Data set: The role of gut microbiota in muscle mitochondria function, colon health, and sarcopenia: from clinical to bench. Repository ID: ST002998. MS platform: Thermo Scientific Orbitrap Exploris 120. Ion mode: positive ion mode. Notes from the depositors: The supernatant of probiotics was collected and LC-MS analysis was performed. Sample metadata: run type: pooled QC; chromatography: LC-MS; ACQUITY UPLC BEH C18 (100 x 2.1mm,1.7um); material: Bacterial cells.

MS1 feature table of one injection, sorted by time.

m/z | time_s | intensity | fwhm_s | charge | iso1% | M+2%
128.1 | 183 | 5.2e5 | 25 | - | - | -
725.3 | 183 | 5.0e5 | 6 | - | - | -
739.4 | 183 | 4.6e5 | 3 | - | - | -
206.0 | 184 | 6.2e6 | 2 | - | - | -
292.1 | 184 | 3.7e6 | 2 | - | - | -
146.1 | 184 | 3.6e6 | 3 | - | - | -
652.3 | 184 | 1.7e6 | 4 | 1 | 45 | -
373.0 | 184 | 1.6e6 | 3 | - | - | -
817.8 | 184 | 1.0e6 | 2 | - | - | -
267.1 | 184 | 6.6e5 | 3 | - | - | -
257.0 | 184 | 1.3e6 | 3 | - | - | -
86.1 | 185 | 4.2e6 | 19 | - | - | -
251.0 | 185 | 3.3e6 | 3 | - | - | -
349.0 | 185 | 1.7e6 | 4 | - | - | -
167.0 | 185 | 1.5e6 | 5 | - | - | -
307.0 | 185 | 1.3e6 | 3 | - | - | -
750.2 | 185 | 9.6e5 | 5 | 1 | 40 | -
401.9 | 185 | 5.9e5 | 3 | - | - | -
405.0 | 185 | 5.9e5 | 2 | - | - | -
724.8 | 186 | 6.4e6 | 3 | 1 | 16 | -
432.9 | 186 | 4.3e6 | 4 | 1 | 9 | 15
726.8 | 186 | 3.8e6 | 3 | 1 | 19 | -
822.8 | 186 | 3.5e6 | 3 | 1 | 23 | -
824.8 | 186 | 2.5e6 | 3 | 1 | 18 | 25
920.8 | 186 | 2.1e6 | 3 | 1 | 21 | -
764.7 | 186 | 1.8e6 | 5 | - | - | -
922.8 | 186 | 1.8e6 | 3 | 1 | 14 | -
781.8 | 186 | 1.7e6 | 4 | 1 | 26 | 24
336.9 | 186 | 1.6e6 | 4 | - | - | -
208.0 | 186 | 1.3e6 | 6 | - | - | -
668.8 | 186 | 1.3e6 | 4 | - | - | -
728.8 | 186 | 1.2e6 | 3 | - | - | -
862.7 | 186 | 1.1e6 | 4 | - | - | -
1018.7 | 186 | 1.1e6 | 3 | 1 | 20 | -
975.8 | 186 | 9.5e5 | 3 | - | - | -
246.1 | 186 | 8.1e5 | 5 | - | - | -
864.7 | 186 | 8.1e5 | 4 | - | - | -
284.1 | 186 | 6.1e5 | 3 | - | - | -
1020.7 | 186 | 6.1e5 | 3 | - | - | -
960.7 | 186 | 5.9e5 | 3 | 1 | 33 | -
962.7 | 186 | 5.7e5 | 3 | - | - | -
924.7 | 186 | 5.6e5 | 2 | - | - | -
322.1 | 186 | 5.6e5 | 3 | - | - | -
570.8 | 186 | 5.5e5 | 4 | - | - | -
362.9 | 186 | 5.0e5 | 3 | - | - | -
821.8 | 186 | 4.7e5 | 5 | - | - | -
583.9 | 186 | 6.2e6 | 3 | 1 | 16 | -
290.0 | 186 | 4.9e6 | 3 | - | - | -
485.9 | 186 | 4.9e6 | 3 | 1 | 18 | -
683.9 | 186 | 3.2e6 | 3 | 1 | 16 | 25
585.9 | 186 | 2.6e6 | 3 | 1 | 20 | 21
779.8 | 186 | 2.4e6 | 3 | 1 | 23 | -
487.9 | 186 | 1.9e6 | 3 | 1 | 20 | 16
877.8 | 186 | 1.4e6 | 3 | - | - | -
736.9 | 186 | 1.2e6 | 3 | - | - | -
879.8 | 186 | 1.0e6 | 3 | - | - | -
541.0 | 186 | 9.2e5 | 3 | 1 | 33 | 24
443.0 | 186 | 8.6e5 | 3 | - | - | -
638.9 | 186 | 8.6e5 | 3 | - | - | -
345.0 | 186 | 8.2e5 | 3 | - | - | -
738.9 | 186 | 6.3e5 | 3 | - | - | -
977.8 | 186 | 5.7e5 | 3 | - | - | -
834.9 | 186 | 4.7e5 | 2 | - | - | -
70.1 | 187 | 9.0e5 | 9 | - | - | -
666.8 | 188 | 2.3e6 | 4 | - | - | -
290.9 | 188 | 2.2e6 | 5 | - | - | -
372.8 | 188 | 2.0e6 | 5 | - | - | -
470.8 | 188 | 1.9e6 | 5 | - | - | -
568.8 | 188 | 1.3e6 | 5 | - | - | -
455.2 | 188 | 1.3e6 | 7 | - | - | -
493.2 | 188 | 1.0e6 | 5 | - | - | -
766.7 | 188 | 9.4e5 | 5 | - | - | -
374.8 | 188 | 9.1e5 | 5 | - | - | -
472.8 | 188 | 8.4e5 | 5 | - | - | -
721.8 | 188 | 6.1e5 | 3 | - | - | -
292.9 | 188 | 6.1e5 | 5 | - | - | -
238.9 | 188 | 5.8e5 | 5 | - | - | -
213.0 | 188 | 5.7e5 | 3 | - | - | -
819.8 | 188 | 5.7e5 | 3 | - | - | -
345.9 | 188 | 5.2e5 | 4 | - | - | -
94.9 | 188 | 4.5e6 | 3 | - | - | -
234.0 | 188 | 3.6e6 | 3 | - | - | -
178.9 | 188 | 2.8e6 | 3 | - | - | -
914.4 | 188 | 1.2e6 | 4 | 1 | 52 | 22
308.0 | 188 | 8.8e5 | 3 | - | - | -
317.1 | 188 | 8.2e5 | 2 | - | - | -
96.9 | 188 | 6.8e5 | 3 | - | - | -
232.1 | 189 | 2.3e6 | 3 | - | - | -
156.0 | 189 | 1.5e6 | 3 | - | - | -
270.1 | 189 | 1.1e6 | 3 | - | - | -
277.0 | 189 | 9.3e5 | 2 | - | - | -
472.2 | 189 | 8.6e5 | 3 | - | - | -
423.1 | 189 | 5.9e5 | 5 | - | - | -
490.1 | 189 | 5.3e5 | 3 | - | - | -
286.2 | 189 | 5.0e5 | 5 | - | - | -
477.2 | 189 | 4.9e5 | 3 | - | - | -
331.1 | 189 | 4.8e5 | 5 | - | - | -
602.2 | 189 | 4.8e5 | 3 | - | - | -
370.1 | 189 | 4.8e5 | 2 | - | - | -
228.2 | 190 | 3.9e6 | 4 | - | - | -
385.1 | 190 | 2.4e6 | 3 | 1 | 14 | -
293.1 | 190 | 1.9e6 | 3 | - | - | -
504.2 | 190 | 1.7e6 | 3 | - | - | -
315.1 | 190 | 1.4e6 | 3 | - | - | -
635.3 | 190 | 1.4e6 | 4 | 1 | 32 | -
322.2 | 190 | 1.3e6 | 3 | 1 | 14 | -
838.4 | 190 | 1.3e6 | 8 | 1 | 53 | 13
351.2 | 190 | 1.3e6 | 4 | 1 | 12 | -
711.2 | 190 | 9.2e5 | 3 | - | - | -
411.2 | 190 | 9.1e5 | 5 | - | - | -
389.1 | 190 | 5.9e5 | 4 | - | - | -
597.2 | 190 | 5.0e5 | 4 | - | - | -
324.1 | 190 | 5.0e5 | 5 | - | - | -
515.2 | 190 | 5.0e5 | 3 | - | - | -
371.1 | 190 | 4.7e5 | 5 | - | - | -
267.0 | 190 | 4.7e5 | 2 | - | - | -
658.2 | 190 | 4.7e5 | 3 | - | - | -
347.2 | 190 | 5.2e6 | 3 | 1 | 15 | -
673.3 | 190 | 2.3e6 | 3 | - | - | -
876.4 | 190 | 1.1e6 | 4 | 1 | 66 | -
471.3 | 190 | 8.1e5 | 4 | - | - | -
619.8 | 190 | 6.6e5 | 4 | 1 | 55 | -
1162.6 | 191 | 4.8e6 | 4 | 1 | 63 | 28
546.2 | 191 | 4.5e6 | 3 | 1 | 22 | 10
750.3 | 191 | 2.5e6 | 4 | - | - | -
387.3 | 191 | 1.5e6 | 3 | 1 | 22 | -
198.1 | 191 | 1.4e6 | 3 | - | - | -
332.1 | 191 | 1.3e6 | 5 | - | - | -
183.1 | 191 | 1.2e6 | 3 | - | - | -
620.3 | 191 | 1.2e6 | 3 | 1 | 26 | -
852.4 | 191 | 8.3e5 | 3 | 1 | 34 | -
814.5 | 191 | 8.1e5 | 3 | 1 | 57 | -
269.2 | 191 | 6.8e5 | 4 | - | - | -
810.4 | 191 | 6.1e5 | 3 | 1 | 29 | -
259.1 | 191 | 5.6e5 | 5 | - | - | -
395.2 | 191 | 4.8e5 | 7 | 1 | 28 | -
341.1 | 192 | 3.5e6 | 3 | 1 | 10 | -
276.1 | 192 | 3.2e6 | 9 | - | - | -
524.3 | 192 | 2.6e6 | 3 | - | - | -
343.2 | 192 | 2.4e6 | 4 | - | - | -
173.1 | 192 | 1.9e6 | 5 | - | - | -
74.9 | 192 | 1.8e6 | 3 | - | - | -
317.2 | 192 | 1.4e6 | 5 | 1 | 16 | -
79.1 | 192 | 1.4e6 | 3 | - | - | -
360.2 | 192 | 1.3e6 | 5 | - | - | -
200.1 | 192 | 1.3e6 | 3 | 1 | 11 | -
357.2 | 192 | 1.0e6 | 5 | - | - | -
696.3 | 192 | 1.0e6 | 4 | 1 | 42 | -
355.1 | 192 | 1.0e6 | 5 | - | - | -
437.2 | 192 | 9.4e5 | 7 | - | - | -
380.2 | 192 | 8.7e5 | 5 | - | - | -
213.1 | 192 | 7.0e5 | 3 | - | - | -
641.3 | 192 | 6.9e5 | 5 | 1 | 39 | 17
189.1 | 192 | 6.9e5 | 4 | - | - | -
772.4 | 192 | 6.7e5 | 3 | 1 | 46 | -
326.2 | 192 | 6.2e5 | 3 | - | - | -
242.1 | 192 | 6.1e5 | 9 | - | - | -
75.0 | 192 | 5.8e5 | 3 | - | - | -
978.6 | 192 | 5.0e5 | 3 | 1 | 60 | -
180.1 | 192 | 4.9e5 | 7 | - | - | -
497.3 | 192 | 4.8e5 | 3 | - | - | -
245.2 | 192 | 5.7e6 | 3 | 1 | 11 | -
221.1 | 192 | 5.1e6 | 3 | 1 | 8 | -
525.3 | 192 | 4.4e6 | 3 | 1 | 32 | -
230.1 | 192 | 4.3e6 | 3 | 1 | 10 | -
603.3 | 192 | 3.0e6 | 4 | 1 | 41 | -
789.3 | 192 | 2.1e6 | 6 | 1 | 52 | 15
184.1 | 192 | 2.0e6 | 3 | - | - | -
1079.6 | 192 | 1.8e6 | 3 | 1 | 59 | -
381.2 | 192 | 1.7e6 | 6 | 1 | 17 | 19
464.2 | 192 | 1.5e6 | 3 | - | - | -
1117.6 | 192 | 1.4e6 | 5 | 1 | 54 | -
127.1 | 192 | 1.3e6 | 3 | - | - | -
373.2 | 192 | 1.2e6 | 7 | - | - | -
422.2 | 192 | 1.0e6 | 8 | - | - | -
502.2 | 192 | 7.5e5 | 4 | - | - | -
203.1 | 192 | 6.7e5 | 3 | - | - | -
371.2 | 192 | 6.5e5 | 5 | - | - | -
100.1 | 192 | 5.7e5 | 3 | - | - | -
340.1 | 192 | 5.5e5 | 4 | - | - | -
314.2 | 192 | 5.1e5 | 3 | - | - | -
268.1 | 192 | 5.1e5 | 3 | - | - | -
711.4 | 192 | 4.8e5 | 5 | - | - | -
83.5 | 192 | 4.6e5 | 7 | - | - | -
305.1 | 193 | 3.6e6 | 3 | - | - | -
104.1 | 193 | 4.9e5 | 7 | - | - | -
505.2 | 193 | 4.7e5 | 7 | - | - | -
616.2 | 194 | 6.5e6 | 3 | 1 | 35 | 15
191.1 | 194 | 4.9e6 | 3 | 1 | 9 | -
563.2 | 194 | 4.7e6 | 5 | 1 | 28 | 13
578.3 | 194 | 3.9e6 | 3 | 1 | 27 | 7
430.2 | 194 | 2.3e6 | 7 | - | - | -
691.3 | 194 | 2.2e6 | 3 | 1 | 37 | -
613.2 | 194 | 9.0e5 | 9 | - | - | -
653.4 | 194 | 7.6e5 | 3 | - | - | -
253.1 | 194 | 6.5e5 | 4 | - | - | -
542.2 | 194 | 6.3e5 | 4 | 1 | 34 | -
167.1 | 194 | 5.3e5 | 5 | - | - | -
306.0 | 195 | 5.2e6 | 3 | - | - | -
575.3 | 195 | 5.1e6 | 8 | - | - | -
262.1 | 195 | 3.9e6 | 3 | 1 | 16 | 4
300.1 | 195 | 3.2e6 | 3 | - | - | -
593.2 | 195 | 3.2e6 | 3 | - | - | -
277.1 | 195 | 3.1e6 | 3 | - | - | -
452.2 | 195 | 2.7e6 | 3 | 1 | 23 | 12
359.3 | 195 | 2.4e6 | 3 | - | - | -
414.2 | 195 | 2.3e6 | 4 | 1 | 17 | -
336.2 | 195 | 1.6e6 | 3 | - | - | -
435.2 | 195 | 1.5e6 | 6 | 1 | 20 | -
315.0 | 195 | 1.2e6 | 2 | - | - | -
244.1 | 195 | 1.2e6 | 3 | - | - | -
679.9 | 195 | 1.2e6 | 3 | 1 | 36 | -
470.2 | 195 | 1.2e6 | 3 | - | - | -
562.3 | 195 | 1.0e6 | 4 | - | - | -
624.3 | 195 | 1.0e6 | 3 | 1 | 24 | -
270.1 | 195 | 9.4e5 | 3 | - | - | -
344.0 | 195 | 8.7e5 | 3 | - | - | -
438.2 | 195 | 8.6e5 | 5 | - | - | -
433.2 | 195 | 8.0e5 | 3 | - | - | -
197.1 | 195 | 7.8e5 | 3 | - | - | -
225.1 | 195 | 7.5e5 | 3 | - | - | -
157.1 | 195 | 7.5e5 | 3 | - | - | -
863.4 | 195 | 6.4e5 | 5 | 1 | 52 | -
310.1 | 195 | 6.4e5 | 6 | - | - | -
511.3 | 195 | 6.2e5 | 5 | - | - | -
537.2 | 195 | 6.2e5 | 5 | - | - | -
658.3 | 195 | 5.8e5 | 5 | - | - | -
271.1 | 195 | 5.3e5 | 3 | - | - | -
549.2 | 195 | 5.1e5 | 6 | - | - | -
669.4 | 195 | 5.0e5 | 3 | - | - | -
412.2 | 195 | 4.9e5 | 9 | - | - | -
112.1 | 195 | 4.8e5 | 9 | - | - | -
780.4 | 196 | 6.0e6 | 3 | 1 | 38 | 13
84.3 | 196 | 4.5e6 | 3 | - | - | -
88.5 | 196 | 3.7e6 | 3 | - | - | -
1063.5 | 196 | 3.0e6 | 5 | 1 | 57 | 29
360.2 | 196 | 1.9e6 | 3 | - | - | -
257.2 | 196 | 1.9e6 | 3 | - | - | -
84.4 | 196 | 1.8e6 | 2 | - | - | -
131.1 | 196 | 1.8e6 | 3 | - | - | -
366.2 | 196 | 1.6e6 | 3 | - | - | -
88.6 | 196 | 1.5e6 | 3 | - | - | -
677.3 | 196 | 1.1e6 | 4 | - | - | -
812.4 | 196 | 9.9e5 | 4 | - | - | -
660.9 | 196 | 9.7e5 | 3 | 1 | 37 | -
680.4 | 196 | 9.2e5 | 3 | - | - | -
850.4 | 196 | 8.8e5 | 3 | 1 | 43 | -
384.0 | 196 | 8.1e5 | 3 | - | - | -
726.4 | 196 | 7.9e5 | 4 | 1 | 36 | -
356.2 | 196 | 6.5e5 | 4 | - | - | -
829.4 | 196 | 6.5e5 | 4 | - | - | -
661.4 | 196 | 6.3e5 | 3 | - | - | -
639.3 | 196 | 6.2e5 | 3 | 1 | 33 | -
842.5 | 196 | 4.8e5 | 3 | - | - | -
312.1 | 196 | 4.6e5 | 6 | - | - | -
542.3 | 196 | 4.6e5 | 3 | - | - | -
215.1 | 196 | 4.5e6 | 5 | - | - | -
326.2 | 196 | 4.4e6 | 4 | 1 | 14 | 22
202.1 | 196 | 4.3e6 | 3 | - | - | -
529.2 | 196 | 4.1e6 | 3 | 1 | 27 | 12
472.2 | 196 | 2.3e6 | 3 | 1 | 25 | 16
343.0 | 196 | 2.2e6 | 4 | - | - | -
528.3 | 196 | 2.2e6 | 4 | - | - | -
374.2 | 196 | 1.6e6 | 5 | - | - | -
148.0 | 196 | 1.5e6 | 3 | - | - | -
174.1 | 196 | 1.4e6 | 7 | - | - | -
248.1 | 196 | 1.3e6 | 5 | - | - | -
510.2 | 196 | 1.1e6 | 3 | - | - | -
983.6 | 196 | 1.1e6 | 3 | - | - | -
333.2 | 196 | 9.6e5 | 4 | - | - | -
592.3 | 196 | 8.9e5 | 3 | - | - | -
423.2 | 196 | 6.5e5 | 7 | 1 | 39 | -
286.1 | 196 | 6.1e5 | 3 | - | - | -
498.3 | 196 | 5.0e5 | 3 | - | - | -
716.4 | 196 | 4.9e5 | 5 | - | - | -
209.1 | 197 | 3.6e6 | 3 | 1 | 12 | -
177.1 | 197 | 3.4e6 | 5 | - | - | -
608.3 | 197 | 2.6e6 | 4 | 1 | 35 | -
169.3 | 197 | 1.9e6 | 3 | - | - | -
272.2 | 197 | 1.8e6 | 5 | - | - | -
84.1 | 197 | 1.7e6 | 3 | - | - | -
130.1 | 197 | 1.2e6 | 4 | - | - | -
400.2 | 197 | 9.9e5 | 8 | - | - | -
274.1 | 197 | 7.1e5 | 3 | - | - | -
630.2 | 197 | 6.0e5 | 4 | - | - | -
745.4 | 197 | 5.5e5 | 5 | 1 | 58 | -
620.3 | 198 | 2.3e6 | 5 | 1 | 30 | -
431.2 | 198 | 2.1e6 | 4 | 1 | 15 | -
686.4 | 198 | 2.0e6 | 4 | 1 | 39 | -
835.4 | 198 | 1.7e6 | 5 | 1 | 41 | -
798.5 | 198 | 1.5e6 | 5 | - | - | -
459.3 | 198 | 9.9e5 | 3 | - | - | -
102.1 | 198 | 7.0e5 | 5 | - | - | -
265.1 | 198 | 6.2e5 | 3 | - | - | -
450.2 | 198 | 5.8e5 | 4 | - | - | -
206.1 | 198 | 5.6e5 | 5 | - | - | -
261.1 | 198 | 5.3e5 | 7 | - | - | -
1047.5 | 198 | 5.2e5 | 4 | - | - | -
359.3 | 198 | 4.1e6 | 4 | - | - | -
393.1 | 198 | 5.6e5 | 8 | - | - | -
833.4 | 198 | 5.4e5 | 3 | - | - | -
594.3 | 199 | 3.6e6 | 3 | 1 | 26 | 10
296.1 | 199 | 2.5e6 | 3 | - | - | -
240.1 | 199 | 6.5e5 | 3 | - | - | -
399.2 | 200 | 5.4e6 | 3 | - | - | -
360.2 | 200 | 5.4e6 | 4 | 1 | 15 | -
440.2 | 200 | 4.9e6 | 5 | 1 | 22 | -
329.2 | 200 | 4.1e6 | 3 | 1 | 16 | -
262.1 | 200 | 3.7e6 | 4 | - | - | -
343.2 | 200 | 3.5e6 | 4 | 1 | 18 | 20
216.1 | 200 | 2.5e6 | 5 | - | - | -
326.2 | 200 | 2.4e6 | 2 | - | - | -
143.1 | 200 | 2.1e6 | 4 | - | - | -
239.1 | 200 | 2.1e6 | 3 | - | - | -
194.1 | 200 | 1.6e6 | 7 | - | - | -
582.3 | 200 | 1.6e6 | 5 | - | - | -
195.1 | 200 | 1.5e6 | 3 | - | - | -
72.1 | 200 | 1.5e6 | 6 | - | - | -
646.3 | 200 | 1.3e6 | 5 | - | - | -
337.2 | 200 | 1.2e6 | 5 | 1 | 34 | -
373.3 | 200 | 1.2e6 | 3 | - | - | -
445.2 | 200 | 1.1e6 | 3 | - | - | -
478.2 | 200 | 1.1e6 | 7 | - | - | -
241.1 | 200 | 1.0e6 | 3 | - | - | -
367.2 | 200 | 1.0e6 | 6 | - | - | -
168.1 | 200 | 1.0e6 | 5 | - | - | -
383.2 | 200 | 9.8e5 | 5 | 1 | 36 | -
653.4 | 200 | 9.3e5 | 3 | - | - | -
302.2 | 200 | 9.3e5 | 3 | - | - | -
213.1 | 200 | 9.2e5 | 4 | 1 | 23 | -
190.1 | 200 | 8.7e5 | 3 | - | - | -
509.2 | 200 | 8.6e5 | 4 | - | - | -
691.3 | 200 | 8.1e5 | 3 | 1 | 31 | 15
566.2 | 200 | 8.0e5 | 3 | - | - | -
144.1 | 200 | 6.9e5 | 3 | - | - | -
377.2 | 200 | 6.6e5 | 3 | - | - | -
483.2 | 200 | 6.4e5 | 3 | - | - | -
717.3 | 200 | 6.2e5 | 3 | - | - | -
341.1 | 200 | 6.1e5 | 3 | - | - | -
318.2 | 200 | 6.0e5 | 4 | - | - | -
342.2 | 200 | 5.4e5 | 3 | - | - | -
243.1 | 200 | 4.8e5 | 3 | - | - | -
471.3 | 200 | 4.8e5 | 4 | - | - | -
679.3 | 200 | 4.7e5 | 3 | - | - | -
207.1 | 200 | 4.2e6 | 3 | - | - | -
644.3 | 200 | 1.9e6 | 3 | - | - | -
829.4 | 200 | 8.8e5 | 3 | - | - | -
867.4 | 200 | 8.7e5 | 3 | 1 | 55 | -
278.1 | 200 | 4.9e5 | 7 | - | - | -
283.1 | 201 | 2.4e6 | 4 | - | - | -
697.3 | 202 | 5.1e6 | 2 | 1 | 6 | 16
513.2 | 202 | 3.9e6 | 4 | 1 | 20 | 15
545.3 | 202 | 3.8e6 | 3 | 1 | 26 | -
711.4 | 202 | 3.5e6 | 3 | 1 | 32 | -
766.9 | 202 | 2.7e6 | 3 | 1 | 47 | -
346.2 | 202 | 2.7e6 | 8 | 1 | 14 | -
408.2 | 202 | 2.5e6 | 5 | - | - | -
711.9 | 202 | 2.5e6 | 3 | - | - | -
767.4 | 202 | 2.4e6 | 3 | 1 | 43 | -
253.1 | 202 | 2.3e6 | 3 | - | - | -
698.3 | 202 | 2.1e6 | 2 | 1 | 37 | -
81.2 | 202 | 2.1e6 | 3 | - | - | -
583.2 | 202 | 1.9e6 | 3 | 1 | 31 | -
738.4 | 202 | 1.8e6 | 7 | 1 | 52 | 15
244.1 | 202 | 1.7e6 | 3 | - | - | -
547.2 | 202 | 1.6e6 | 3 | 1 | 22 | -
619.3 | 202 | 1.5e6 | 5 | - | - | -
405.2 | 202 | 1.4e6 | 2 | 1 | 33 | -
237.1 | 202 | 1.4e6 | 3 | - | - | -
559.3 | 202 | 1.3e6 | 3 | 1 | 36 | -
756.4 | 202 | 1.2e6 | 3 | - | - | -
456.3 | 202 | 1.0e6 | 3 | - | - | -
204.1 | 202 | 8.3e5 | 3 | - | - | -
859.4 | 202 | 7.9e5 | 3 | 1 | 41 | -
314.2 | 202 | 7.5e5 | 7 | - | - | -
81.3 | 202 | 7.5e5 | 3 | - | - | -
1036.6 | 202 | 7.4e5 | 5 | - | - | -
229.2 | 202 | 7.4e5 | 5 | - | - | -
417.2 | 202 | 6.4e5 | 7 | - | - | -
640.9 | 202 | 5.5e5 | 3 | - | - | -
364.2 | 202 | 4.8e5 | 7 | - | - | -
534.3 | 202 | 4.7e5 | 5 | 1 | 39 | -
1037.1 | 202 | 4.6e5 | 5 | - | - | -
497.1 | 202 | 3.7e6 | 3 | - | - | -
523.2 | 202 | 3.5e6 | 3 | 1 | 19 | -
752.3 | 202 | 3.0e6 | 3 | 1 | 47 | -
230.2 | 202 | 2.6e6 | 3 | - | - | -
722.4 | 202 | 2.5e6 | 3 | 1 | 39 | -
645.3 | 202 | 2.2e6 | 3 | - | - | -
722.9 | 202 | 2.0e6 | 2 | - | - | -
752.9 | 202 | 1.9e6 | 3 | 1 | 35 | -
764.4 | 202 | 1.4e6 | 3 | - | - | -
567.3 | 202 | 1.2e6 | 2 | - | - | -
778.4 | 202 | 9.1e5 | 3 | - | - | -
202.1 | 202 | 7.5e5 | 2 | - | - | -
709.3 | 202 | 7.3e5 | 3 | - | - | -
479.2 | 202 | 6.4e5 | 3 | - | - | -
316.1 | 202 | 6.1e5 | 3 | - | - | -
446.2 | 202 | 5.9e5 | 3 | - | - | -
382.2 | 202 | 5.6e5 | 4 | - | - | -
